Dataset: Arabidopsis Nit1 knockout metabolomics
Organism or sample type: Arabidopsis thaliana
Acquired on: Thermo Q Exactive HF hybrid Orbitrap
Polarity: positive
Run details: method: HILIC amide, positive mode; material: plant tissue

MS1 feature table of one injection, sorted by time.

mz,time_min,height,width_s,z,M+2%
152.0568,8.27,6.6e6,4,1,-
331.1505,8.27,3.3e6,3,1,-
388.1354,8.27,2.3e6,2,1,-
488.2106,8.27,1.5e6,2,-,-
245.1611,8.27,1.5e6,5,1,-
146.1653,8.27,1.4e6,13,-,-
164.0920,8.27,1.1e6,5,-,-
156.0770,8.27,8.5e5,8,-,-
176.1051,8.28,2.1e6,2,-,-
139.0867,8.28,1.1e6,4,-,-
125.0711,8.28,1.1e6,5,-,-
261.0909,8.28,8.3e5,2,-,-
152.0568,8.29,6.1e6,2,1,-
233.1210,8.29,1.1e6,4,2,-
289.1219,8.29,1.0e6,3,-,-
312.1306,8.29,5.5e6,3,1,-
251.1064,8.30,2.6e6,3,-,-
176.0920,8.31,2.1e6,3,-,-
254.1138,8.31,1.8e6,3,-,-
361.0704,8.31,1.2e6,2,-,-
517.2247,8.31,9.6e5,3,1,-
381.0798,8.31,6.7e6,9,1,-
263.0877,8.31,5.1e6,2,1,7
400.1455,8.31,4.4e6,2,-,-
462.1823,8.31,3.8e6,2,1,-
342.1399,8.31,2.9e6,2,1,-
256.1022,8.31,2.7e6,3,-,-
307.1028,8.31,2.6e6,4,1,-
99.0442,8.31,2.1e6,4,-,-
239.0587,8.31,2.1e6,3,-,-
527.1589,8.31,2.0e6,2,-,-
238.0923,8.31,1.8e6,2,-,-
580.2089,8.31,1.3e6,2,-,-
289.0493,8.31,1.1e6,3,-,-
347.0954,8.31,1.1e6,1,-,-
271.0815,8.31,1.1e6,3,-,-
308.0977,8.31,9.4e5,2,-,-
204.0869,8.31,8.9e5,3,-,-
205.0822,8.31,8.3e5,4,-,-
509.1486,8.31,8.1e5,1,-,-
274.0924,8.31,8.1e5,4,-,-
289.0921,8.32,6.8e6,3,1,-
198.0974,8.32,4.9e6,4,1,-
259.0816,8.32,3.5e6,3,1,-
69.0337,8.32,2.9e6,4,-,-
90.0356,8.32,2.1e6,4,-,-
358.1348,8.32,1.9e6,2,1,-
109.0285,8.32,1.4e6,3,-,-
90.0374,8.32,1.3e6,4,-,-
168.0657,8.32,1.1e6,3,-,-
115.0391,8.32,9.7e5,3,-,-
300.1290,8.33,2.3e6,4,1,-
522.2036,8.33,1.2e6,3,1,-
234.0975,8.34,3.0e6,4,1,-
252.1444,8.34,2.4e6,3,-,-
261.1085,8.34,1.9e6,3,1,-
340.1243,8.34,1.7e6,5,1,-
246.1451,8.34,1.4e6,3,-,-
292.1329,8.34,6.9e6,3,1,4
504.1928,8.34,4.0e6,3,1,-
388.1818,8.34,2.0e6,6,1,-
174.0876,8.34,1.3e6,5,-,-
232.1198,8.34,1.2e6,41,-,-
144.0657,8.35,4.8e6,3,1,-
222.0797,8.35,4.2e6,6,1,6
143.1545,8.35,2.9e6,3,1,-
263.1241,8.35,2.0e6,5,1,-
175.1191,8.35,1.5e6,8,-,-
98.0602,8.35,1.4e6,8,-,-
158.0272,8.36,5.1e6,35,-,-
148.0793,8.36,2.4e6,3,-,-
141.0005,8.36,1.8e6,9,-,-
466.1196,8.36,1.3e6,3,-,-
616.1514,8.36,1.1e6,2,1,-
429.0434,8.37,5.2e6,2,1,7
413.0695,8.37,2.9e6,3,1,-
245.1135,8.38,5.5e6,2,1,-
230.0791,8.38,3.1e6,3,1,8
195.0688,8.38,2.9e6,3,1,-
294.1190,8.38,1.7e6,4,1,-
275.1353,8.38,1.4e6,2,-,-
220.0818,8.38,1.2e6,2,-,-
130.0864,8.38,9.3e5,4,-,-
379.1037,8.38,9.2e5,2,-,-
366.1332,8.38,8.1e5,2,-,-
85.0285,8.38,5.6e6,3,-,-
293.1169,8.38,5.0e6,3,-,-
74.0965,8.38,2.2e6,7,-,-
390.0858,8.38,1.9e6,3,1,-
178.1076,8.38,1.6e6,2,-,-
231.1817,8.38,1.2e6,3,-,-
245.1247,8.38,1.2e6,2,-,-
390.1610,8.38,1.1e6,2,-,-
284.1166,8.38,1.1e6,6,-,-
210.0799,8.38,1.1e6,5,-,-
244.1659,8.38,9.7e5,4,-,-
175.0716,8.38,9.7e5,2,-,-
332.1555,8.39,6.5e6,4,1,-
244.1295,8.39,4.7e6,3,1,-
153.0759,8.39,3.1e6,4,-,-
400.1454,8.39,2.4e6,4,1,-
128.0707,8.39,2.3e6,4,-,-
337.1109,8.39,2.3e6,5,-,-
315.1288,8.39,1.6e6,4,1,-
117.0548,8.39,1.3e6,4,-,-
184.1084,8.39,1.1e6,3,-,-
353.0849,8.39,1.1e6,5,-,-
360.1852,8.39,8.8e5,4,-,-
370.0985,8.40,8.5e5,3,-,-
730.1678,8.41,2.0e6,3,1,-
192.1002,8.41,1.7e6,3,-,-
173.0923,8.41,3.7e6,3,1,-
84.0445,8.41,2.7e6,7,-,-
252.1444,8.42,2.0e6,2,-,-
192.0868,8.43,3.8e6,2,-,-
198.0893,8.43,2.1e6,5,1,-
100.0758,8.43,6.9e6,11,-,-
88.0758,8.43,5.5e6,5,-,-
187.1080,8.43,3.5e6,2,1,-
286.1512,8.43,1.3e6,2,-,-
128.1184,8.44,6.7e6,3,-,-
146.1421,8.44,5.3e6,3,-,-
180.0691,8.44,3.4e6,2,-,-
114.1028,8.44,1.9e6,3,-,-
72.0809,8.44,1.9e6,3,-,-
74.0714,8.44,9.9e5,2,-,-
198.1240,8.45,4.0e6,3,1,-
104.1071,8.45,3.7e6,1,-,-
402.2481,8.46,6.5e6,2,1,-
280.0927,8.46,5.3e6,5,-,-
296.0662,8.46,4.3e6,3,-,-
98.9844,8.48,2.4e6,4,-,-
64.7770,8.48,2.0e6,5,-,-
144.9223,8.48,1.8e6,3,-,-
147.5676,8.48,1.2e6,3,-,-
64.7780,8.48,1.1e6,5,-,-
125.0004,8.48,4.9e6,4,-,-
393.1275,8.48,4.7e6,3,-,-
184.0735,8.48,4.1e6,5,-,-
169.0585,8.48,3.5e6,5,-,-
263.2523,8.48,2.9e6,2,-,-
253.1180,8.48,2.9e6,4,-,-
256.9702,8.48,2.8e6,4,-,-
144.9209,8.48,2.2e6,4,-,-
149.2796,8.48,2.0e6,2,-,-
146.5868,8.48,1.9e6,4,-,-
147.5697,8.48,1.8e6,3,-,-
185.0326,8.48,1.4e6,5,-,-
259.2500,8.48,1.2e6,3,-,-
256.9781,8.48,9.4e5,4,-,-
86.0967,8.48,8.2e5,4,-,-
135.0814,8.49,6.3e6,7,-,-
129.0660,8.49,1.7e6,9,-,-
293.1459,8.50,3.0e6,8,-,-
134.0752,8.50,1.2e6,2,-,-
192.0505,8.50,1.1e6,2,-,-
280.6359,8.51,1.8e6,2,-,-
226.1917,8.51,9.6e5,2,-,-
177.0397,8.52,1.9e6,3,-,-
233.0771,8.52,1.6e6,2,-,-
485.1620,8.52,1.2e6,3,-,-
147.0901,8.52,1.2e6,8,-,-
344.0915,8.52,6.1e6,4,-,-
356.1191,8.52,2.6e6,3,-,-
130.0772,8.53,1.0e6,4,-,-
151.1016,8.54,1.1e6,5,-,-
153.1114,8.54,9.1e5,6,-,-
117.0296,8.55,2.9e6,3,-,-
147.1083,8.55,2.3e6,6,-,-
278.1168,8.55,1.5e6,3,-,-
258.2177,8.55,1.4e6,2,-,-
253.1198,8.55,1.1e6,4,-,-
178.0590,8.55,9.8e5,3,-,-
345.0947,8.55,9.7e5,4,-,-
263.2493,8.55,8.9e5,4,-,-
444.1351,8.55,8.7e5,2,-,-
212.1759,8.55,5.1e6,3,1,-
147.0711,8.55,4.6e6,3,-,-
323.1312,8.55,4.0e6,3,-,-
230.1866,8.55,1.3e6,3,-,-
149.2797,8.55,1.1e6,4,-,-
259.2548,8.55,9.5e5,3,-,-
353.1170,8.55,8.0e5,2,-,-
375.0987,8.56,1.9e6,4,-,-
261.1084,8.56,1.1e6,3,-,-
344.1091,8.56,1.0e6,2,-,-
256.9746,8.56,1.0e6,3,-,-
104.1071,8.57,5.4e6,3,-,-
198.0892,8.57,5.1e6,8,1,-
199.0440,8.57,4.4e6,5,-,-
266.1239,8.57,4.2e6,4,-,-
244.1295,8.57,3.7e6,2,-,-
171.0765,8.57,3.7e6,8,-,-
215.0179,8.57,3.2e6,5,-,-
346.1250,8.57,2.2e6,2,-,-
328.1256,8.57,2.2e6,3,-,-
133.0607,8.57,2.2e6,2,-,-
457.1127,8.57,2.1e6,3,-,-
256.1298,8.57,2.1e6,4,-,-
83.0605,8.57,1.6e6,3,-,-
